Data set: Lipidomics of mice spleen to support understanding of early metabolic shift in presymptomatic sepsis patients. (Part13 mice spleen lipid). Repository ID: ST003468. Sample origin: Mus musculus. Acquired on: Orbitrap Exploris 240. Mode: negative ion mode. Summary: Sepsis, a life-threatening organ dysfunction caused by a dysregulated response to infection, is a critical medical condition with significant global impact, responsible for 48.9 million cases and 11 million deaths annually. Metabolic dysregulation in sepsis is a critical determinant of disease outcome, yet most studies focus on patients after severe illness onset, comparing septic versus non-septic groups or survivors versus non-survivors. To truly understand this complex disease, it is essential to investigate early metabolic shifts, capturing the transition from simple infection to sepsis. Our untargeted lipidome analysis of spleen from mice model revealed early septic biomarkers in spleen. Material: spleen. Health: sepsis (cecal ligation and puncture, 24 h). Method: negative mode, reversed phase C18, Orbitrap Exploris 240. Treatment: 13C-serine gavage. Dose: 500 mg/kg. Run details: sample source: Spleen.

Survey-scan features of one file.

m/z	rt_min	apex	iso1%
1026.521	7.90	2.9e5	61
878.125	7.90	2.0e5	84
968.174	7.90	1.9e5	-
874.482	7.91	2.6e5	48
772.528	7.91	1.9e5	-
877.122	7.92	2.2e5	-
764.545	7.93	1.2e6	47
1090.105	7.96	4.9e5	98
1038.130	7.96	1.9e5	101
1100.133	7.97	4.7e5	-
746.512	7.97	2.9e5	-
1027.194	7.99	5.7e5	-
1102.131	7.99	3.2e5	68
996.200	7.99	2.3e5	-
838.589	8.00	2.3e5	-
1076.108	8.00	2.1e5	-
1063.124	8.00	1.7e5	80
953.103	8.01	3.3e5	-
996.125	8.01	3.1e5	-
981.228	8.02	5.4e5	56
729.178	8.02	4.6e5	69
997.123	8.02	4.2e5	-
1067.123	8.02	2.1e5	-
836.581	8.03	1.2e6	46
951.335	8.03	9.9e5	71
1066.218	8.03	4.8e5	-
241.063	8.03	3.7e5	-
1055.097	8.03	3.3e5	-
957.124	8.03	2.8e5	49
1066.066	8.03	2.3e5	-
1048.113	8.03	2.2e5	-
237.812	8.03	2.1e5	-
931.226	8.03	2.1e5	-
792.546	8.03	1.8e5	-
203.087	8.04	9.8e5	-
834.517	8.04	3.0e5	-
1091.179	8.04	3.0e5	-
999.122	8.04	2.8e5	-
1049.115	8.04	2.8e5	-
1090.180	8.04	1.9e5	-
298.046	8.05	1.1e6	-
669.119	8.05	9.3e5	-
304.914	8.05	8.7e5	-
203.074	8.05	4.4e5	-
242.944	8.05	4.1e5	-
317.072	8.05	3.7e5	-
1065.117	8.05	2.6e5	-
201.071	8.05	2.3e5	-
1118.139	8.05	2.3e5	-
932.224	8.05	2.2e5	-
507.121	8.06	1.6e6	48
741.160	8.06	9.4e5	66
1063.229	8.06	7.8e5	72
670.120	8.06	7.7e5	64
299.044	8.06	7.2e5	-
976.233	8.06	5.2e5	-
1005.153	8.06	4.7e5	67
985.212	8.06	3.9e5	95
995.123	8.06	3.8e5	-
1068.065	8.06	3.6e5	89
787.164	8.06	3.1e5	-
995.196	8.06	2.7e5	-
1079.111	8.06	2.7e5	80
1085.129	8.06	2.7e5	-
731.176	8.06	2.5e5	-
1012.231	8.06	2.3e5	-
954.100	8.06	2.3e5	-
238.062	8.06	2.2e5	-
988.152	8.06	2.2e5	-
655.158	8.06	2.1e5	-
822.481	8.06	2.1e5	-
440.888	8.06	2.0e5	-
315.058	8.06	1.9e5	-
227.495	8.06	1.8e5	-
421.226	8.06	1.7e5	-
1026.197	8.07	1.2e6	-
579.070	8.07	1.2e6	59
953.129	8.07	9.5e5	82
1071.179	8.07	4.6e5	85
987.211	8.07	4.4e5	71
1094.099	8.07	3.3e5	-
242.056	8.07	3.0e5	-
998.124	8.07	2.9e5	-
288.937	8.07	2.8e5	-
974.220	8.07	2.7e5	-
1013.230	8.07	2.6e5	-
238.312	8.07	2.2e5	-
1089.184	8.07	2.2e5	-
1034.156	8.07	2.1e5	97
1067.210	8.08	3.3e5	-
937.181	8.08	3.3e5	85
1055.153	8.08	2.8e5	-
1047.116	8.08	2.5e5	-
868.186	8.08	2.3e5	-
867.186	8.08	2.2e5	-
1084.130	8.08	2.0e5	-
849.497	8.08	1.8e5	-
848.485	8.08	1.8e5	-
759.169	8.08	1.8e5	-
900.498	8.09	4.3e5	-
203.082	8.09	3.9e5	-
297.153	8.09	2.1e5	-
887.565	8.10	9.8e5	-
894.481	8.10	6.8e5	66
962.469	8.10	4.6e5	-
767.533	8.10	4.5e5	-
1077.110	8.10	2.7e5	88
1074.178	8.10	2.3e5	-
848.545	8.10	2.2e5	-
862.489	8.10	2.0e5	-
832.510	8.12	1.2e6	43
1101.132	8.12	3.4e5	-
996.196	8.12	2.0e5	-
888.569	8.14	6.7e5	29
743.069	8.14	6.7e5	65
963.473	8.14	2.1e5	-
815.132	8.14	2.0e5	-
773.534	8.14	1.8e5	-
865.592	8.15	4.9e5	-
811.127	8.15	3.7e5	-
927.562	8.15	2.8e5	-
714.147	8.15	1.8e5	-
858.187	8.15	1.8e5	-
892.173	8.16	5.9e5	-
920.206	8.16	1.8e5	-
862.597	8.17	1.4e6	-
653.088	8.17	8.8e5	56
671.099	8.17	8.1e5	52
744.227	8.17	7.8e5	70
744.051	8.17	6.5e5	76
859.184	8.17	6.4e5	85
893.173	8.17	5.5e5	-
930.113	8.17	3.8e5	-
982.088	8.17	3.5e5	-
812.127	8.17	3.1e5	70
1043.183	8.17	1.8e5	-
1055.152	8.17	1.8e5	-
796.598	8.18	4.6e5	-
928.075	8.18	3.5e5	-
820.174	8.18	3.4e5	-
866.597	8.18	2.6e5	-
958.056	8.18	2.5e5	86
887.109	8.18	1.8e5	-
790.556	8.19	5.0e5	-
918.206	8.19	2.7e5	73
1038.128	8.19	1.9e5	-
863.600	8.20	7.4e5	33
983.089	8.20	2.7e5	96
920.082	8.20	2.2e5	-
921.087	8.20	2.1e5	-
927.075	8.21	6.4e5	-
782.494	8.21	4.7e5	-
897.565	8.21	1.9e5	-
968.090	8.21	1.8e5	-
730.178	8.22	1.7e5	-
831.587	8.23	2.0e5	-
879.194	8.24	1.3e6	84
783.498	8.24	2.0e5	-
1147.092	8.26	3.0e5	57
1101.050	8.26	1.8e5	100
844.472	8.27	2.9e5	57
713.145	8.27	2.8e5	-
1145.092	8.27	2.4e5	102
1056.046	8.27	2.2e5	-
791.544	8.28	4.3e5	-
877.119	8.28	4.2e5	80
758.192	8.28	4.0e5	-
597.099	8.28	3.2e5	-
1057.042	8.28	3.0e5	56
1133.133	8.28	2.7e5	-
969.171	8.28	2.4e5	54
878.213	8.28	1.7e5	-
595.099	8.29	7.4e5	-
596.101	8.29	4.7e5	-
882.487	8.29	4.3e5	51
894.083	8.29	3.5e5	66
804.470	8.29	2.6e5	-
829.193	8.29	2.3e5	73
1131.132	8.29	2.3e5	102
1012.445	8.29	2.0e5	54
1055.043	8.29	2.0e5	-
795.167	8.30	7.3e5	50
902.113	8.30	5.8e5	63
445.084	8.30	5.3e5	32
759.189	8.30	3.2e5	57
1494.032	8.30	1.9e5	101
794.170	8.31	6.2e5	-
757.191	8.31	5.8e5	-
1085.127	8.31	5.5e5	99
944.456	8.31	4.9e5	61
820.189	8.31	4.6e5	83
636.278	8.31	4.4e5	27
967.173	8.31	2.7e5	87
830.474	8.31	2.3e5	-
831.485	8.31	1.9e5	-
891.436	8.31	1.8e5	77
866.457	8.31	1.8e5	-
1134.135	8.31	1.8e5	-
937.181	8.32	1.2e6	85
876.469	8.32	9.9e5	54
